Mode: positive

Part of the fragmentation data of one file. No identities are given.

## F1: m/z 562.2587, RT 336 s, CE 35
strong (>30%): 166.123
medium (5-30%): 167.126 188.071 205.097 482.067
weak (<5%): 275.991 305.027 331.004 349.015 367.029 386.059 411.906 442.208 465.030 482.131 483.011 483.069 543.954 544.100

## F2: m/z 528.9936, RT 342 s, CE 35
strong (>30%): 275.991
medium (5-30%): 196.034 276.995 291.019 350.991 381.014 397.038 450.155
weak (<5%): 205.097 265.003 332.947 332.981 347.946 349.986 364.924 365.956 369.003 378.998 380.006 415.048 512.083

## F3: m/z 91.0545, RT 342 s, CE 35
strong (>30%): 61.041 86.020 88.025
medium (5-30%): 56.964 60.089 72.088

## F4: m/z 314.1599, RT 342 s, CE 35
strong (>30%): 209.051
medium (5-30%): 210.054 255.095
weak (<5%): 125.026 210.041 227.048 227.062 255.078 296.065 296.087

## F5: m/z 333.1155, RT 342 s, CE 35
strong (>30%): 157.086
medium (5-30%): 317.123
weak (<5%): 139.041 157.052 158.090 169.109 178.230 213.078 234.914 254.015 255.129 273.018 273.130 273.149 291.029 314.093 315.144 316.137 316.160 317.099 317.139 317.159

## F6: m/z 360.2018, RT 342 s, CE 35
strong (>30%): 153.094 199.101 301.137 315.186 342.175
medium (5-30%): 107.087 125.098 138.094 154.097 185.104 237.103 237.118 238.121 256.116 256.133 283.106 283.126 298.189 298.210 301.115 337.055 337.082

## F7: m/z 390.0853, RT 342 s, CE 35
strong (>30%): 214.045
medium (5-30%): 154.035 196.046 213.068 213.080 214.114 214.127 215.035 215.048 215.061 263.040 311.050 330.098 330.123 343.176 373.052 373.082
weak (<5%): 213.164 215.095 293.039 366.863 372.140

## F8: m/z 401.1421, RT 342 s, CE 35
strong (>30%): 225.110
medium (5-30%): 225.076 357.053 359.031 377.042 382.150 383.030 384.038
weak (<5%): 134.060 226.113 237.018 271.075 308.008 326.018 340.961 358.973 360.037 372.973 373.046 378.048 383.129 383.156

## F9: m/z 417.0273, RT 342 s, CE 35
strong (>30%): 319.070 337.082
medium (5-30%): 242.090 275.059 275.078 276.062 282.999 293.089 337.102 338.058 338.084 355.065 355.093 400.015 400.102 400.136
weak (<5%): 276.043 282.979 293.068 319.046 320.073 399.982

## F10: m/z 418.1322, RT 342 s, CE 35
strong (>30%): 243.109 338.132 400.102 400.135
medium (5-30%): 153.055 224.081 224.094 243.093 284.098 284.118 288.071 288.091 308.097 308.120 320.120 338.106 382.092 382.124 401.105 401.139
weak (<5%): 339.135 401.179

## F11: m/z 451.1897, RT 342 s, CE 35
strong (>30%): 182.121
medium (5-30%): 183.124 200.133 330.155 330.180
weak (<5%): 150.094 168.105 178.229 183.114 200.121 316.140 316.164 331.184 353.968 364.170 371.980 393.223 405.199 419.143 419.179 433.124 434.180

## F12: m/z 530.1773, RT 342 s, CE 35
strong (>30%): 188.071 205.097 365.956
medium (5-30%): 206.101 275.991 276.995 291.019 347.945 354.154 355.037 366.962 380.006 381.014 382.022 450.155
weak (<5%): 189.074 265.003 350.991 351.994 366.067 366.987 432.036

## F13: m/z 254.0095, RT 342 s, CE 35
strong (>30%): 174.053
medium (5-30%): 175.056
weak (<5%): 148.112 192.063 192.102 209.128 230.937 235.107 236.091 236.128 237.123 254.011

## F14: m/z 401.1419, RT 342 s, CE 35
strong (>30%): 225.110
medium (5-30%): 225.076 226.114 383.131
weak (<5%): 207.113 219.008 237.018 279.029 303.075 320.991 340.961 341.012 358.972 373.914 382.150 383.030 383.155

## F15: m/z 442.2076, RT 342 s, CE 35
strong (>30%): 166.123 363.063 424.197
medium (5-30%): 148.112 230.010 266.102 266.139 266.175 267.085 267.120 291.956 309.967 315.180 336.921 362.111 381.073 396.061 398.016 402.049 425.200
weak (<5%): 327.978 399.912

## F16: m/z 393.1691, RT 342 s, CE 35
strong (>30%): 171.065 264.126 292.085 350.991
medium (5-30%): 172.068 204.069 214.964 216.102 217.096 218.081 218.117 246.079 263.070 288.090 331.975 332.980 334.095 349.082 367.092 369.002 375.212 376.155

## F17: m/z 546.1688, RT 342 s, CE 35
strong (>30%): 315.148
medium (5-30%): 316.151 382.044
weak (<5%): 176.049 270.091 364.034 383.048 400.055 424.055 529.373

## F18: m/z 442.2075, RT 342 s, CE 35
strong (>30%): 363.063 424.196
medium (5-30%): 230.010 266.175 267.120 309.967 327.977 362.091 381.073 425.200
weak (<5%): 174.052 265.155 266.104 266.139 267.084 321.101 362.112 398.016 401.003 401.041 402.050 419.052

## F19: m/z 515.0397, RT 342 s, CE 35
strong (>30%): 339.042 350.992 369.002
medium (5-30%): 274.990 275.991 283.126 284.870 306.028 318.979 332.981 336.990 349.985 351.994 357.053 364.034 364.827 366.050 382.045 436.139 453.039 471.049
weak (<5%): 394.983

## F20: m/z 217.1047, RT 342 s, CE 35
strong (>30%): 174.055 194.002 194.974 200.128
medium (5-30%): 100.076 119.016 132.102 155.070 170.117 172.039 176.972 190.050 193.990 194.997 198.076 198.113 199.060 199.108 199.144 200.055 200.071 200.092

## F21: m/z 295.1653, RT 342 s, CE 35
strong (>30%): 169.133
medium (5-30%): 100.076 150.077 170.137 251.994
weak (<5%): 167.027 179.118 270.005

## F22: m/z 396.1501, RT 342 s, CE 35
strong (>30%): 220.109
medium (5-30%): 169.137 202.112 221.113 221.126 379.125 379.154 379.170 379.199
weak (<5%): 184.090 184.101 202.100 220.064 221.084 299.079 299.100 317.112 336.141 336.166 360.141 378.177

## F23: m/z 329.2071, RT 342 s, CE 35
strong (>30%): 162.115 186.116 270.123
medium (5-30%): 187.120 271.145
weak (<5%): 140.109 144.104 163.119 169.100 187.109 253.133 253.150 271.126

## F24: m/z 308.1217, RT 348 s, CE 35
strong (>30%): 233.090 251.100 290.099 291.103
medium (5-30%): 114.066 132.044 145.076 152.032 169.133 229.055 243.170 261.086 261.160 262.105 263.054 267.989 277.951 284.992 285.075 290.138 291.133 292.114

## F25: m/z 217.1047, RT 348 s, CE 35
strong (>30%): 174.055 190.050 194.002 198.113 212.985
medium (5-30%): 98.060 136.076 155.070 158.060 170.118 171.092 176.972 189.091 189.102 190.086 193.990 194.997 198.076 199.087 200.071 200.092 200.128

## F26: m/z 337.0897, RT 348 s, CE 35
strong (>30%): 162.058
weak (<5%): 175.040 185.035 185.046

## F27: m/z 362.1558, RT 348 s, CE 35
strong (>30%): 305.144 305.166 326.145 344.129
medium (5-30%): 132.104 158.048 185.059 203.071 231.052 232.070 247.135 249.078 280.137 298.127 298.149 316.136 316.160 326.120 345.159
weak (<5%): 130.052 203.059 345.132

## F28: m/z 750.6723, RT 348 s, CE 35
strong (>30%): 613.625 613.959 614.294
medium (5-30%): 286.140 367.125 395.119 412.146 413.712 550.932 551.267 607.622 614.628 649.310 675.978 681.975 682.309 682.643 687.979 688.313 728.321 742.342 742.843

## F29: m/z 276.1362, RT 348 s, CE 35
strong (>30%): 100.112
medium (5-30%): 85.029 196.035 231.113
weak (<5%): 101.116 145.050 184.052 185.081 197.038 217.107 220.074 231.077

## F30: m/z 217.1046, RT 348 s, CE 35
strong (>30%): 145.076 173.107
medium (5-30%): 72.081 84.081 100.076 144.081 155.070 171.092 172.076 176.071 182.081 188.070 189.102 190.086 194.995 198.076 198.113 199.087 199.108 200.071 200.092 200.128

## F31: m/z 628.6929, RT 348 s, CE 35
strong (>30%): 510.115 619.687
medium (5-30%): 391.125 440.110 511.118 563.655 582.687 583.188 591.692 592.193 597.692 601.676 606.194 606.696 610.682 611.182 611.683 620.187
weak (<5%): 316.161 602.177 607.198 620.687

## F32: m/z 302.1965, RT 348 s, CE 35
strong (>30%): 103.041 141.094 197.075 197.087 243.078 243.094
medium (5-30%): 81.071 85.030 95.083 99.082 113.062 123.077 124.087 141.058 144.105 148.008 225.069 225.083 225.119 225.130 226.108 226.123

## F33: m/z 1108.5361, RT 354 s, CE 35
strong (>30%): 702.334 702.412 887.385 887.497 1090.444 1090.596
medium (5-30%): 525.289 703.416 719.165 719.245 810.347 810.444 888.388 888.500 905.394 905.509 1010.230 1010.366 1011.233 1011.368 1091.447 1091.599

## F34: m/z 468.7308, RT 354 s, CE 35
strong (>30%): 214.130 293.063 374.690
medium (5-30%): 189.087 197.103 286.140 292.079 292.117 292.155 348.069 368.954 369.957 370.950 375.192 384.199 387.939 388.889 408.989 425.875 431.214 431.717 445.814

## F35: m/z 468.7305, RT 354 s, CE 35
strong (>30%): 197.103 214.130 286.140 292.154 293.063 374.690 375.192 431.214
medium (5-30%): 189.087 292.117 293.162 348.068 368.954 369.928 369.957 370.973 387.937 388.070 389.052 408.987 431.716 451.695

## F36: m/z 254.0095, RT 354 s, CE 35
strong (>30%): 174.053
medium (5-30%): 134.096 175.056 191.118 197.128 209.128 236.091 237.123
weak (<5%): 148.112 164.107 166.086 176.107 192.063 192.102 219.113 227.175 230.937 235.065 235.107 236.128 237.087 254.011

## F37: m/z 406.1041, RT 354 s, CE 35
strong (>30%): 125.073 171.079 230.108 236.026 236.041 238.056 330.099 373.107 373.137
medium (5-30%): 203.053 204.068 205.075 231.126 238.041 328.112 328.137 330.073 361.085 361.114 362.097 362.126 372.129

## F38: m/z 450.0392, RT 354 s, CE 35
strong (>30%): 287.985 370.082 388.093
medium (5-30%): 269.974 371.086
weak (<5%): 271.016 274.107 274.143 287.096 288.988 305.995 389.096 389.924 431.139 450.039

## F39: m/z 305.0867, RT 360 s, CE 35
strong (>30%): 128.992

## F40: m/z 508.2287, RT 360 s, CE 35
strong (>30%): 332.197
medium (5-30%): 169.133 216.102 333.200 393.105
weak (<5%): 217.105 273.159 391.159 392.102 392.134 412.035 490.008 491.142

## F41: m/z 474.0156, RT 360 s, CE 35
strong (>30%): 394.058
medium (5-30%): 393.926 394.081 395.061 457.038
weak (<5%): 189.087 301.118 313.085 349.085 376.922 393.061 393.133 394.117 394.929 428.192 432.004 445.048 456.065 456.188

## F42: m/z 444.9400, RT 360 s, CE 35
strong (>30%): 346.972
medium (5-30%): 269.000 287.011 347.065 347.975 364.982
weak (<5%): 268.120 269.101 324.049 325.077 332.096 364.079 364.951 365.076 384.159 400.045 401.042 427.024 427.172 429.089

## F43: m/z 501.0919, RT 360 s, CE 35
strong (>30%): 325.045 325.069 373.027 373.057
medium (5-30%): 313.032 324.891 324.915 326.073 337.034 343.055 343.081 355.045 372.903 391.068 429.014 429.049 440.978 441.018 461.058 479.024 479.069 483.100

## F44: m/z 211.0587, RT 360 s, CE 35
strong (>30%): 70.066 86.060 141.099 141.106 148.981 169.093 182.076 182.087 192.097 192.108 193.081 193.092 193.102 194.076 194.087 194.098 205.921 205.934
medium (5-30%): 166.091 192.060 192.071 193.055

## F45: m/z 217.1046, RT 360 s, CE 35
strong (>30%): 125.023 198.113 200.071
medium (5-30%): 84.081 100.076 126.091 153.091 155.070 156.081 172.076 174.102 176.070 188.118 189.091 189.102 190.086 198.055 199.087 199.109 200.092 200.128 201.033

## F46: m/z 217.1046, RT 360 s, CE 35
strong (>30%): 156.081 200.071
medium (5-30%): 84.081 85.028 125.023 153.091 155.070 157.097 158.060 172.076 174.103 175.144 176.071 189.102 190.086 198.113 199.096 199.108 199.145 200.092 200.128 201.033

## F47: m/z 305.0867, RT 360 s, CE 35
strong (>30%): 129.006
weak (<5%): 129.951

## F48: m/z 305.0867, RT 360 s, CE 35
strong (>30%): 128.969
weak (<5%): 129.957 265.033

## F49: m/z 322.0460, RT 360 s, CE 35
strong (>30%): 281.008 317.026 317.050
medium (5-30%): 247.089 259.089 277.101 279.003 281.043 282.030 293.992 294.013 295.022 300.020 300.042 303.115 304.074 304.130 318.053 319.083
weak (<5%): 181.075 282.010 303.079

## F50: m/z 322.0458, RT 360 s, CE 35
strong (>30%): 299.017
medium (5-30%): 282.031 300.042
weak (<5%): 279.003 282.010 295.022 300.019 304.074 313.054 318.029 318.053 319.084

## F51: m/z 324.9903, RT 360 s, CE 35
strong (>30%): 245.033 263.044
medium (5-30%): 169.133 227.023 246.036 324.990
weak (<5%): 100.076 116.071 159.084 169.986 198.031 239.040 264.047 268.049 306.135

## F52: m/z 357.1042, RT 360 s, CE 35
strong (>30%): 181.041 339.014
weak (<5%): 182.014 182.041 223.051 247.043 247.063 339.950 339.977

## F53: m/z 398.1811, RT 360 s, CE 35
strong (>30%): 204.130 204.143 381.155 381.187
medium (5-30%): 175.115 205.146 222.117 222.140 222.154 300.822 300.843
weak (<5%): 169.064 205.134 222.066 223.063 223.085 223.099 315.132 318.830 318.855 341.128 380.116

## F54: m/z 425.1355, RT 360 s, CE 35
strong (>30%): 172.133 194.115 345.178
medium (5-30%): 154.123 248.091 248.164 249.073 249.123 250.107 250.143 269.974 287.985 291.977 346.182 364.061 382.035 406.191 407.217 408.013
weak (<5%): 195.118 248.128 249.135

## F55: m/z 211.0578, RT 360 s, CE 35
strong (>30%): 70.065 141.102
medium (5-30%): 85.040 86.060 134.096 148.977 151.087 167.068 169.097 182.081 192.102 193.086 193.097 194.081 194.092 194.117 205.927
weak (<5%): 113.107 128.070 165.102 166.086 192.065

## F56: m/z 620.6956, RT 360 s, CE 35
strong (>30%): 510.115 602.684 611.690 612.190
medium (5-30%): 375.130 440.110 511.118 555.658 574.689 575.190 583.695 584.195 589.695 593.679 594.180 598.699 603.185 603.686 612.691
weak (<5%): 316.161 590.196 599.200

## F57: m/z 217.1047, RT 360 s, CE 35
strong (>30%): 175.087 187.025 189.102 198.113 199.144 200.128
medium (5-30%): 84.081 100.076 132.102 155.070 170.118 172.076 172.097 174.055 176.071 176.972 190.050 194.002 194.997 199.061 200.071 212.984

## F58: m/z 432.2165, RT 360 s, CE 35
strong (>30%): 172.133
medium (5-30%): 154.123 164.038 173.137 256.097 257.102 261.090 284.088 286.082 302.098 335.031 353.053 370.068 371.063 373.060 414.056 415.052 415.184
weak (<5%): 256.118 290.035 321.969 372.047

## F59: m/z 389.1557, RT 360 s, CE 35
strong (>30%): 213.123
medium (5-30%): 195.113 213.099 214.108 214.126 309.967 365.956
weak (<5%): 172.072 177.102 212.128 213.075 213.160 214.048 221.003 228.027 327.978 346.090 347.946 356.065 366.964 371.146 372.042

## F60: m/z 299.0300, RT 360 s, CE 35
strong (>30%): 281.019 299.030
medium (5-30%): 136.062 277.052
weak (<5%): 116.070 139.075 152.032 156.138 243.076 253.117 253.130 253.154 254.150 257.059 271.095 275.057 280.166 281.150 281.227 281.248 282.023 282.088
